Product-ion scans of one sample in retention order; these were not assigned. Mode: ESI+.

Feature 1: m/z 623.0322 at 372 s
289.942 6
331.954 12
351.961 7
393.970 19
413.976 12
415.972 12
455.986 15
457.983 6
475.993 20
477.988 36
540.005 93
541.005 12
558.017 28
623.032 100

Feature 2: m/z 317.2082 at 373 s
102.096 6
109.109 5
110.114 8
110.984 8
139.108 6
145.103 9
172.030 5
185.137 10
194.112 6
216.126 7
231.147 7
262.152 6
273.189 6
317.207 100

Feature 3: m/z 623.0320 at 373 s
211.145 7
289.944 7
324.229 7
331.953 11
393.970 22
413.976 14
415.970 14
455.988 19
475.993 22
477.989 35
540.006 100
541.008 9
558.016 35
623.032 93

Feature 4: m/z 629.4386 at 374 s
207.098 10
247.127 10
248.137 2
317.207 100
318.212 22
319.217 4
321.241 2
333.175 3
335.216 5
339.191 3
351.182 7
369.194 7

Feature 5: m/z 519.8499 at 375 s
118.128 15
129.106 13
184.172 22
212.166 76
269.186 100
270.188 16
271.140 15
271.178 14
299.171 28
340.258 25
356.193 24
367.233 12
368.254 44
453.307 18

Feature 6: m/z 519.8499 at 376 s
118.127 15
184.076 15
184.172 29
212.165 83
269.185 100
270.190 17
271.141 17
271.177 16
299.172 32
340.258 23
356.193 24
368.252 43
384.224 15
453.304 20

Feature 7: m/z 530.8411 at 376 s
118.127 38
129.107 13
184.172 47
185.178 18
212.165 100
213.170 15
231.210 17
269.186 87
270.193 26
299.172 17
340.260 27
368.253 35
453.299 16
529.300 11

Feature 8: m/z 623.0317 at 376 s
289.944 7
331.954 10
351.958 9
353.956 6
393.970 20
413.976 13
415.971 13
455.986 20
475.993 19
477.988 39
540.006 99
541.010 10
558.017 28
623.032 100

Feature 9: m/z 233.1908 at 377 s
103.059 3
107.054 100
108.058 8
121.068 10
135.084 37
136.088 5
149.101 4
163.115 11

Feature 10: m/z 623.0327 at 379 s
289.943 7
331.955 9
351.959 9
393.970 21
413.976 11
415.971 14
455.988 18
475.993 22
477.988 40
540.006 100
541.009 11
558.016 34
559.020 6
623.033 99

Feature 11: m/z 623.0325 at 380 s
289.944 6
331.955 11
351.959 9
393.970 24
413.977 14
415.972 13
455.987 20
457.982 6
475.994 23
477.988 41
540.006 94
541.009 12
558.016 32
623.032 100

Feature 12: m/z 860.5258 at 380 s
184.075 51
256.132 19
296.197 20
355.198 56
381.253 39
440.248 100
441.247 19
509.303 19
612.411 67
613.411 17
626.421 26
667.380 39
668.383 17
823.479 17

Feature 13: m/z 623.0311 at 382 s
211.144 9
324.228 10
331.952 12
351.958 8
393.969 19
413.977 15
415.972 14
455.985 21
475.993 24
477.989 38
540.006 100
541.005 11
558.016 33
623.032 97

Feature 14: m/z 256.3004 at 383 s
107.053 8
136.094 5
139.081 6
172.092 5
177.131 6
179.109 6
195.145 5
196.136 5
213.171 5
223.056 5
240.118 6
245.028 5
256.300 100

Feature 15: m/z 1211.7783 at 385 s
142.111 5
153.069 5
217.136 6
239.115 5
257.127 12
298.175 6
341.212 5
386.190 5
400.237 5
407.206 4
466.271 6
553.277 5
661.372 4
1211.781 100

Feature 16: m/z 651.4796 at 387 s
166.097 7
177.127 64
178.130 7
195.101 8
195.137 12
207.100 7
221.116 3
319.223 8
337.233 100
338.237 18
339.191 3
341.205 4
353.198 5
649.449 3

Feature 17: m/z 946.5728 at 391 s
282.181 11
341.205 9
355.197 23
381.251 11
440.249 40
631.425 12
653.362 27
738.416 37
739.421 15
755.466 100
756.468 40
757.475 10
769.489 10
851.506 11

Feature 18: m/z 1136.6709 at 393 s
270.146 10
355.197 51
356.199 10
440.249 100
441.251 22
568.311 14
653.362 59
654.366 24
738.415 80
739.419 36
740.424 8
851.500 23
852.505 12
1136.677 10

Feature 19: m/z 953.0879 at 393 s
282.182 7
355.198 20
440.249 37
441.253 8
523.323 7
653.361 26
654.365 8
738.415 33
739.416 15
768.499 100
769.502 42
770.502 11
851.502 11
852.504 6

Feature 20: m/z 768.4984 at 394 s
169.136 16
197.130 26
257.125 13
282.181 100
283.183 24
319.224 63
320.225 27
327.199 8
356.235 9
357.224 13
374.242 12
395.265 20
523.322 12
768.495 22

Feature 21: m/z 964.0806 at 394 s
355.198 19
356.199 10
440.249 64
653.371 34
654.358 15
654.384 15
738.415 38
739.408 19
768.502 32
769.499 16
790.481 100
791.477 44
792.487 13
851.507 22

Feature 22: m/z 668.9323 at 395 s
212.164 35
242.152 13
269.186 87
270.189 18
299.171 22
340.260 35
356.192 23
368.254 100
369.254 23
384.226 14
453.306 48
454.308 13
469.279 22
512.282 14

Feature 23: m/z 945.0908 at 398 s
282.180 12
355.200 16
374.236 6
395.261 7
440.249 29
568.318 7
653.367 14
738.413 28
739.427 7
768.499 100
769.499 50
770.508 12
851.501 10
922.534 8

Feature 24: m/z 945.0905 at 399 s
355.197 36
395.268 11
440.253 42
441.250 15
467.315 23
468.315 23
651.378 11
653.370 34
654.361 10
738.412 31
739.421 10
768.497 100
769.496 67
770.501 33

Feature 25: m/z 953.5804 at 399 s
282.180 10
355.198 24
395.268 8
440.249 40
441.251 11
523.327 7
653.364 27
654.368 10
738.416 34
739.416 11
769.483 100
770.486 38
771.486 11
851.497 11

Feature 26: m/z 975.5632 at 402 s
355.199 12
440.251 16
653.358 10
738.412 17
739.417 8
769.485 14
791.464 53
792.468 24
793.472 8
807.435 8
808.450 8
851.496 8
972.559 11
975.563 100

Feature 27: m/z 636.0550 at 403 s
169.135 17
197.131 29
199.109 67
242.150 20
270.146 94
271.145 17
282.184 77
283.183 18
299.171 35
355.196 100
356.198 20
384.223 20
440.249 29
523.326 17

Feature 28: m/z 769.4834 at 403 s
169.135 28
184.073 47
197.129 39
229.154 13
282.181 100
283.184 24
340.191 13
357.211 27
367.267 12
395.269 18
523.320 11
524.310 19
751.469 14
769.485 34

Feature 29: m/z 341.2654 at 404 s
102.096 4
123.118 4
132.094 6
133.106 11
142.085 4
159.113 4
212.175 5
258.175 5
282.314 5
283.268 13
297.095 5
324.355 8
325.228 5
341.264 100

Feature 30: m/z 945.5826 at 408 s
282.182 15
355.197 19
395.261 11
440.249 34
523.317 8
652.372 8
653.360 29
654.366 8
738.417 36
739.413 18
769.483 100
770.484 38
771.486 8
851.500 9

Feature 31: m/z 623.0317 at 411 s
289.944 8
331.954 10
351.960 7
393.969 19
413.975 13
415.971 12
455.987 17
457.983 7
475.992 20
477.989 34
540.005 93
541.008 12
558.018 35
623.033 100

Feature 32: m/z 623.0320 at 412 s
289.943 7
331.952 11
351.959 7
393.969 21
413.977 17
415.971 19
455.987 24
457.983 6
475.993 26
477.989 36
540.006 100
541.006 13
558.016 34
623.032 97

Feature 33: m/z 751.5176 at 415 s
130.161 1
133.090 1
151.119 1
184.078 3
193.202 1
223.113 2
232.129 2
283.163 2
303.158 2
337.201 1
383.249 1
460.300 1
678.418 1
751.519 100

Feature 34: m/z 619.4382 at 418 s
289.945 2
331.953 5
351.961 5
393.970 9
413.978 6
415.972 6
455.986 7
457.981 3
475.992 10
477.990 18
540.005 41
541.009 3
558.016 15
619.438 100

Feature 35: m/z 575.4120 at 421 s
123.126 2
165.094 2
179.147 3
204.093 2
205.088 4
207.145 3
221.154 2
243.177 2
318.105 2
321.165 3
364.314 5
519.259 4
520.261 2
575.410 100

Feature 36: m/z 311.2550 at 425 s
95.094 20
98.031 6
107.057 6
119.083 6
147.120 5
148.119 5
152.121 5
161.131 5
163.096 6
197.140 5
249.167 4
303.189 5
309.321 4
311.255 100

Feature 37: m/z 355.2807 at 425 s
101.031 4
117.077 4
131.088 8
133.069 4
161.102 4
296.331 24
297.336 9
303.184 6
313.293 5
338.379 21
339.380 7
351.682 4
353.283 5
355.282 100

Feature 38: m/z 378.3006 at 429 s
116.077 13
142.081 12
149.136 14
157.104 100
158.108 13
159.119 69
160.123 8
171.118 11
173.135 5
185.134 7
197.136 6
237.160 5
251.180 9
253.193 7

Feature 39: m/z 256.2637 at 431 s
102.094 11
130.163 3
144.139 3
152.056 3
156.072 3
169.049 3
172.096 3
172.171 3
173.131 3
185.085 4
187.190 3
200.117 4
215.109 3
256.263 100

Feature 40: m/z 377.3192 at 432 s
107.089 8
135.120 8
142.080 7
149.135 14
157.104 100
158.110 8
159.119 54
160.123 8
171.119 10
185.135 6
197.134 8
251.179 9
252.185 6
377.319 52

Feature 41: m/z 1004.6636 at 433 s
109.099 2
255.191 2
270.139 2
285.111 2
361.246 2
431.171 2
537.339 2
546.324 3
547.267 3
635.402 2
758.525 11
759.518 3
945.652 3
1004.666 100

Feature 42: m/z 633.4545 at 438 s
173.088 1
187.149 1
305.235 1
335.228 1
353.227 1
368.252 1
440.291 1
481.292 2
631.457 1
633.454 100

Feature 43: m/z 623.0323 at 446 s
289.944 7
331.954 11
351.959 8
393.971 20
413.976 11
415.972 15
455.986 24
457.980 6
475.993 19
477.989 41
540.005 97
541.008 12
558.017 32
623.033 100

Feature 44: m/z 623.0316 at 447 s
289.942 7
331.954 11
351.960 7
393.970 19
413.975 14
415.972 12
455.988 15
457.984 6
475.993 18
477.989 35
540.006 96
541.010 11
558.017 34
623.033 100

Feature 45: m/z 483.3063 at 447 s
109.072 2
109.111 2
129.062 2
153.132 3
355.168 2
355.223 9
356.232 4
357.239 62
358.242 12
461.262 2
465.339 7
480.554 3
481.295 10
483.305 100

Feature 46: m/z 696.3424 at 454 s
147.118 6
191.179 6
295.115 6
337.023 12
393.089 14
469.112 6
525.178 31
526.185 8
581.242 68
582.235 17
637.307 29
638.311 10
659.286 100
660.283 5

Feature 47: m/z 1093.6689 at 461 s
496.357 8
585.342 6
627.354 6
667.644 6
773.453 11
787.462 7
915.552 6
931.580 8
933.561 29
934.562 18
947.574 9
1059.657 7
1091.654 7
1093.671 100

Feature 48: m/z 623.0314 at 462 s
289.943 7
331.953 11
351.960 12
393.970 22
413.976 15
415.972 14
455.988 20
457.980 7
475.993 23
477.989 40
540.006 100
541.009 12
558.017 34
623.032 94

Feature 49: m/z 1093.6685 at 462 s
459.231 13
496.355 12
571.340 12
666.630 13
667.646 21
739.445 12
773.449 15
787.465 13
933.550 33
934.572 18
948.586 12
1005.583 16
1091.666 23
1093.665 100

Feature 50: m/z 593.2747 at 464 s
121.107 13
173.124 16
187.149 13
191.181 13
281.154 12
340.367 10
461.233 16
533.252 93
534.254 39
536.274 12
565.288 13
590.654 14
591.261 53
593.278 100

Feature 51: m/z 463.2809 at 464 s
119.093 2
131.052 1
136.087 1
148.118 2
177.127 1
199.151 1
232.144 1
355.083 1
355.178 2
355.224 46
356.228 13
373.234 2
374.334 1
463.283 100

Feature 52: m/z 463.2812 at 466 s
133.115 7
169.053 6
169.104 6
195.141 15
201.131 6
211.096 6
247.132 6
283.033 6
355.181 6
355.226 57
356.228 22
387.257 7
461.361 11
463.279 100

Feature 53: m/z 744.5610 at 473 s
184.076 52
247.244 18
257.227 35
272.257 100
273.263 14
274.254 53
275.238 60
280.266 17
292.263 66
293.267 17
546.485 25
603.534 53
604.534 20
605.552 22

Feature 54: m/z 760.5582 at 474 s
138.095 30
156.105 8
184.075 100
185.079 7
257.226 11
272.259 28
273.223 9
274.254 10
275.238 10
278.249 8
290.249 18
292.262 8
308.259 12
546.489 7

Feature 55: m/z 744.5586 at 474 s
135.120 15
184.076 100
247.243 11
265.255 14
272.257 26
274.251 13
275.232 12
290.242 10
292.261 19
308.292 14
603.535 80
604.537 37
605.550 45
606.551 14

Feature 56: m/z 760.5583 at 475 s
126.095 5
138.094 20
184.075 100
185.077 8
257.225 7
261.224 5
272.258 13
273.223 6
274.253 12
275.236 7
278.248 5
290.248 14
292.261 7
308.257 7

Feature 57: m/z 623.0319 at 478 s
289.943 6
331.952 11
351.961 9
393.968 21
413.975 13
415.971 14
455.984 19
457.981 7
475.992 21
477.988 39
540.005 100
541.007 12
558.016 30
623.031 92

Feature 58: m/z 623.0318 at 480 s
331.954 11
351.960 10
353.955 6
393.970 24
413.975 13
415.972 10
455.987 23
457.983 7
475.993 20
477.989 38
540.005 100
541.007 11
558.016 39
623.032 99

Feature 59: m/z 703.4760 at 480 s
184.076 100
211.061 38
223.130 31
247.133 37
311.149 26
335.219 26
391.243 38
445.259 28
463.266 62
475.263 30
502.360 30
527.299 41
615.386 52
616.389 27

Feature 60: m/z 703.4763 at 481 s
184.074 89
207.100 39
211.060 22
263.126 29
335.217 27
391.239 23
445.253 28
446.265 25
463.265 72
475.263 26
487.264 100
488.265 29
575.362 31
615.385 53

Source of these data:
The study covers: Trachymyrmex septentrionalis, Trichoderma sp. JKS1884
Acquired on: maXis
Treatment: PBS control
Material: fungus garden
Time: day 2
Extract: dichloromethane:methanol 2:1
Data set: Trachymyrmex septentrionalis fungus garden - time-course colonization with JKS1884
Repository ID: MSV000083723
